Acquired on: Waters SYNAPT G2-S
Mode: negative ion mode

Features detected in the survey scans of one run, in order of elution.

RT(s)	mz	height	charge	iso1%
462	117.934	5.4e2	-	-
462	365.885	4.5e2	-	-
462	323.855	4.4e2	-	-
462	136.892	3.0e2	-	-
462	184.950	2.4e2	-	-
462	312.832	2.0e2	-	-
463	322.886	5.1e2	-	-
463	114.933	4.2e2	-	-
463	356.826	3.5e2	-	-
464	310.930	5.8e2	-	-
464	190.927	4.5e2	-	-
464	340.866	4.4e2	-	-
464	378.917	4.3e2	-	-
464	285.905	3.2e2	-	-
464	221.876	2.2e2	-	-
464	146.927	1.8e2	-	-
464	134.866	1.6e2	-	-
465	329.836	4.7e2	-	-
465	218.983	3.8e2	-	-
465	278.852	2.4e2	-	-
465	205.935	1.4e2	-	-
467	352.854	6.4e2	-	-
467	146.923	4.6e2	-	-
467	339.873	4.2e2	-	-
467	361.809	3.2e2	-	-
467	417.231	2.6e2	-	-
468	459.837	2.4e2	-	-
468	249.832	2.0e2	-	-
468	201.881	2.0e2	-	-
469	288.935	1.8e2	-	-
474	271.190	6.1e2	-	-
474	579.230	5.2e2	-	-
475	283.189	1.2e2	-	-
477	248.962	4.0e2	-	-
477	175.959	3.6e2	-	-
477	189.930	1.4e2	-	-
480	134.894	5.3e2	-	-
480	311.831	3.4e2	-	-
481	260.916	5.2e2	-	-
481	313.236	2.3e2	-	-
481	247.891	1.6e2	-	-
482	291.883	3.4e2	-	-
482	102.948	2.1e2	-	-
482	240.900	1.9e2	-	-
482	375.876	1.7e2	-	-
483	242.175	1.8e2	-	-
483	225.868	1.5e2	-	-
484	150.914	2.4e2	-	-
485	379.162	3.6e2	-	-
485	312.834	1.8e2	-	-
487	683.309	5.4e2	-	-
487	271.874	2.7e2	-	-
488	315.254	4.3e2	-	-
488	201.881	2.0e2	-	-
489	323.855	3.4e2	-	-
490	328.904	3.7e2	-	-
490	330.838	2.2e2	-	-
490	352.828	1.6e2	-	-
491	243.882	5.7e2	-	-
491	102.971	2.2e2	-	-
491	294.831	2.0e2	-	-
493	293.178	3.8e2	-	-
493	290.887	3.1e2	-	-
493	178.949	3.1e2	-	-
493	458.860	1.9e2	-	-
494	310.933	3.6e2	-	-
494	218.853	2.6e2	-	-
494	375.879	2.6e2	-	-
494	420.838	1.6e2	-	-
494	390.870	1.3e2	-	-
495	261.850	5.4e2	-	-
495	339.869	4.9e2	3	52
495	248.959	4.4e2	-	-
495	196.921	2.1e2	-	-
498	304.917	5.0e2	-	-
498	310.177	3.6e2	-	-
498	199.850	3.5e2	-	-
498	279.171	1.8e2	-	-
499	256.846	4.4e2	-	-
499	240.903	3.3e2	-	-
499	359.869	1.8e2	-	-
500	101.933	2.4e2	-	-
500	397.858	2.2e2	-	-
500	211.909	2.1e2	-	-
501	274.885	4.1e2	-	-
501	307.191	3.9e2	-	-
502	309.857	5.1e2	-	-
502	379.154	3.6e2	-	-
502	143.934	3.1e2	-	-
502	262.854	2.6e2	-	-
502	276.876	1.4e2	-	-
504	237.907	2.9e2	-	-
504	369.860	1.9e2	-	-
504	247.888	1.6e2	-	-
505	367.214	4.5e2	-	-
505	271.873	2.6e2	-	-
505	481.257	2.2e2	-	-
506	187.941	3.8e2	-	-
506	114.989	2.7e2	-	-
506	242.175	2.5e2	-	-
